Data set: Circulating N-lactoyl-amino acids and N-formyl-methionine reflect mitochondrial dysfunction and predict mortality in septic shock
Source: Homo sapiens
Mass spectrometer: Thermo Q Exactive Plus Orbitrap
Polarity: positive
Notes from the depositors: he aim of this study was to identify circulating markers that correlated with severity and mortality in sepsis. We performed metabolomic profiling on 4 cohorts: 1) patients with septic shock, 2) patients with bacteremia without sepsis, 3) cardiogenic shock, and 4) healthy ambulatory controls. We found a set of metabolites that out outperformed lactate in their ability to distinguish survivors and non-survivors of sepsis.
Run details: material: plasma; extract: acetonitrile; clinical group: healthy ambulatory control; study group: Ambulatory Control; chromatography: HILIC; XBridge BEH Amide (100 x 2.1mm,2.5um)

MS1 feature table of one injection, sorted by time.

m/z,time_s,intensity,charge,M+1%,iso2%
155.974,834,1.2e5,-,-,-
197.001,834,3.3e4,-,-,-
161.024,838,2.0e5,-,-,-
274.932,838,1.0e5,-,-,-
122.081,842,8.2e5,-,-,-
208.991,842,7.7e5,1,2,7
254.975,842,2.2e5,-,-,-
88.058,846,1.8e5,-,-,-
263.056,846,1.2e5,-,-,-
136.076,846,8.0e4,-,-,-
95.086,846,5.0e4,-,-,-
132.075,846,4.3e4,-,-,-
139.050,846,4.3e4,-,-,-
286.968,846,3.9e4,-,-,-
143.070,846,3.5e4,-,-,-
239.001,847,8.8e5,-,-,-
84.044,847,5.8e5,-,-,-
104.071,847,2.7e5,-,-,-
118.050,847,1.9e5,-,-,-
90.091,847,1.3e5,-,-,-
159.113,847,7.5e4,-,-,-
240.000,847,7.4e4,-,-,-
122.060,847,7.4e4,-,-,-
131.118,847,7.3e4,-,-,-
152.071,847,6.8e4,-,-,-
174.972,847,6.7e4,-,-,-
110.060,847,5.7e4,-,-,-
240.998,847,5.4e4,-,-,-
501.198,847,4.8e4,-,-,-
333.146,847,4.7e4,-,-,-
316.979,847,4.3e4,-,-,-
297.022,847,4.1e4,-,-,-
99.044,847,4.1e4,-,-,-
101.060,847,4.0e4,-,-,-
312.987,847,3.9e4,-,-,-
138.055,847,3.2e4,-,-,-
318.939,848,1.7e5,1,19,9
313.983,848,1.4e5,1,17,10
295.190,848,1.2e5,-,-,-
317.172,848,7.5e4,-,-,-
261.076,848,6.3e4,-,-,-
263.038,848,5.4e4,-,-,-
250.988,848,4.9e4,-,-,-
382.200,848,4.3e4,-,-,-
127.075,848,4.1e4,-,-,-
97.065,848,3.8e4,-,-,-
197.988,848,3.8e4,-,-,-
334.912,848,3.5e4,-,-,-
229.050,849,3.0e5,1,7,-
231.066,849,2.4e5,1,7,-
189.058,849,1.5e5,-,-,-
191.073,849,1.5e5,-,-,-
199.009,849,8.7e4,-,-,-
165.021,849,8.7e4,-,-,-
259.061,849,7.6e4,-,-,-
93.021,849,6.5e4,-,-,-
167.037,849,5.2e4,-,-,-
247.040,849,4.5e4,-,-,-
317.942,849,4.3e4,-,-,-
409.200,849,4.2e4,-,-,-
457.161,849,3.9e4,-,-,-
155.070,851,6.9e4,-,-,-
245.024,851,4.0e4,-,-,-
223.045,851,3.7e4,-,-,-
194.118,852,3.3e5,1,11,-
172.097,852,6.5e4,-,-,-
185.081,852,5.8e4,-,-,-
338.162,852,3.6e4,-,-,-
271.227,852,3.6e4,-,-,-
299.258,853,5.2e4,-,-,-
155.107,853,4.2e4,-,-,-
321.240,853,3.3e4,-,-,-
217.107,855,8.5e4,-,-,-
109.101,855,5.8e4,-,-,-
186.149,855,4.5e4,-,-,-
192.088,855,3.5e4,-,-,-
172.133,856,9.5e4,-,-,-
108.056,856,5.0e4,-,-,-
223.063,856,3.4e4,-,-,-
161.082,856,3.3e4,-,-,-
120.056,857,2.1e5,1,7,-
122.071,857,1.5e5,-,-,-
327.008,857,1.3e5,-,-,-
316.188,857,1.3e5,-,-,-
339.264,857,1.2e5,-,-,-
329.005,857,1.2e5,-,-,-
200.165,857,8.6e4,-,-,-
214.180,857,7.8e4,-,-,-
137.071,857,6.1e4,-,-,-
220.133,857,5.3e4,-,-,-
173.082,857,4.6e4,-,-,-
163.075,857,4.6e4,-,-,-
135.067,857,4.5e4,-,-,-
332.162,857,4.2e4,-,-,-
98.984,857,4.1e4,-,-,-
331.002,857,3.4e4,-,-,-
163.098,857,3.1e4,-,-,-
228.196,859,1.9e5,1,12,-
143.118,859,6.0e4,-,-,-
294.206,859,5.6e4,-,-,-
399.250,859,5.6e4,-,-,-
199.169,859,3.9e4,-,-,-
149.023,860,4.3e5,1,8,-
279.159,860,1.6e5,1,19,-
415.211,860,1.0e5,1,29,-
174.077,860,7.8e4,-,-,-
432.238,860,6.8e4,1,27,-
473.264,860,4.3e4,-,-,-
313.143,861,3.9e5,1,19,-
91.054,861,2.0e5,1,7,-
205.086,861,1.3e5,-,-,-
134.071,861,9.9e4,-,-,-
262.238,861,9.0e4,-,-,-
288.253,861,8.6e4,1,17,-
258.243,861,5.0e4,-,-,-
158.154,861,5.0e4,-,-,-
288.004,861,4.4e4,-,-,-
358.201,861,4.1e4,-,-,-
179.118,861,3.8e4,-,-,-
148.087,861,3.2e4,-,-,-
217.083,861,3.2e4,-,-,-
290.269,863,5.9e5,1,16,-
256.263,863,7.2e4,-,-,-
282.279,863,6.2e4,-,-,-
318.300,863,5.4e4,-,-,-
281.048,864,1.5e5,-,-,-
188.176,864,4.1e4,-,-,-
758.569,865,5.0e4,1,56,-
125.107,867,1.1e5,-,-,-
782.569,867,7.5e4,1,50,-
198.185,867,3.2e4,-,-,-
128.107,868,8.5e4,-,-,-
218.936,868,3.5e4,-,-,-
122.096,869,6.5e5,1,8,-
142.123,869,1.0e5,-,-,-
258.279,869,9.4e4,1,20,-
172.170,869,4.0e4,-,-,-
156.138,871,4.3e4,-,-,-
274.274,873,6.2e4,-,-,-
353.027,873,5.1e4,-,-,-
246.243,874,1.6e5,1,17,-
278.903,874,5.5e4,-,-,-
337.049,874,5.3e4,1,22,-
361.020,874,5.2e4,-,-,-
304.899,874,4.2e4,-,-,-
242.973,876,3.3e4,-,-,-
218.212,877,3.7e4,-,-,-
139.123,878,6.5e4,-,-,-
304.300,881,2.2e5,1,20,-
339.038,881,1.3e5,1,12,-
346.310,881,9.0e4,1,27,-
348.326,882,1.2e5,1,19,-
219.174,882,4.1e4,-,-,-
332.331,882,3.6e4,-,-,-
302.939,882,3.3e4,-,-,-
230.248,884,3.0e5,1,15,-
242.284,884,3.3e4,-,-,-
224.095,885,8.7e4,-,-,-
270.279,885,4.4e4,-,-,-
382.877,885,3.9e4,-,-,-
118.086,886,6.7e5,-,-,-
317.056,886,3.1e5,1,12,-
315.068,886,1.1e5,1,18,-
289.071,886,9.9e4,-,-,-
430.161,886,9.8e4,-,-,-
396.916,886,8.4e4,1,24,14
330.098,886,5.8e4,-,-,-
400.887,886,5.6e4,1,31,-
375.098,886,4.7e4,-,-,-
272.295,886,3.8e4,-,-,-
346.946,886,3.3e4,-,-,-
202.217,888,1.3e5,-,-,-
174.185,889,4.0e4,-,-,-
243.134,892,7.9e4,-,-,-
408.180,892,5.3e4,-,-,-
302.982,892,3.7e4,-,-,-
118.086,893,6.5e5,-,-,-
337.142,893,1.9e5,-,-,-
391.960,893,7.5e4,1,30,-
266.106,893,6.7e4,-,-,-
364.142,893,6.5e4,-,-,-
275.094,893,6.4e4,-,-,-
310.132,893,4.9e4,-,-,-
334.137,893,4.9e4,-,-,-
290.105,893,3.8e4,-,-,-
248.095,893,3.4e4,-,-,-
359.124,894,2.1e5,1,16,-
386.124,894,9.2e4,1,18,-
288.087,894,6.5e4,-,-,-
360.985,894,5.5e4,1,19,-
312.155,894,4.8e4,-,-,-
278.106,894,4.5e4,-,-,-
346.131,894,4.4e4,-,-,-
226.107,894,3.8e4,-,-,-
188.958,894,3.1e4,-,-,-
191.154,895,1.4e5,1,12,-
165.139,897,7.2e4,-,-,-
265.116,898,5.3e4,-,-,-
308.116,898,3.5e4,-,-,-
630.549,898,3.2e4,-,-,-
177.139,901,1.7e5,1,12,-
185.165,901,4.1e4,-,-,-
130.159,902,7.0e5,-,-,-
74.096,902,3.4e5,-,-,-
137.107,902,2.3e5,1,9,-
120.081,903,2.4e5,1,8,-
322.910,907,7.5e4,1,17,14
136.112,907,4.0e4,-,-,-
146.980,909,6.8e4,-,-,-
144.982,913,1.6e5,1,5,-
700.627,913,6.6e4,1,51,14
518.900,913,4.0e4,1,32,-
100.112,914,4.1e5,-,-,-
118.123,922,4.5e5,-,-,-
808.584,922,6.3e4,1,44,-
230.140,922,5.9e4,1,16,-
876.801,922,4.4e4,1,67,23
513.945,922,3.8e4,-,-,-
760.584,923,7.7e4,1,41,11
165.139,923,3.1e4,-,-,-
100.112,924,4.8e5,1,7,-
782.569,924,2.3e5,1,47,-
758.569,924,1.7e5,1,45,-
810.600,924,1.0e5,1,51,25
806.569,924,6.3e4,1,56,-
786.600,924,6.2e4,1,50,-
104.107,926,1.0e5,-,-,-
80.948,926,6.1e4,-,-,-
119.126,926,3.7e4,-,-,-
138.077,926,3.2e4,-,-,-
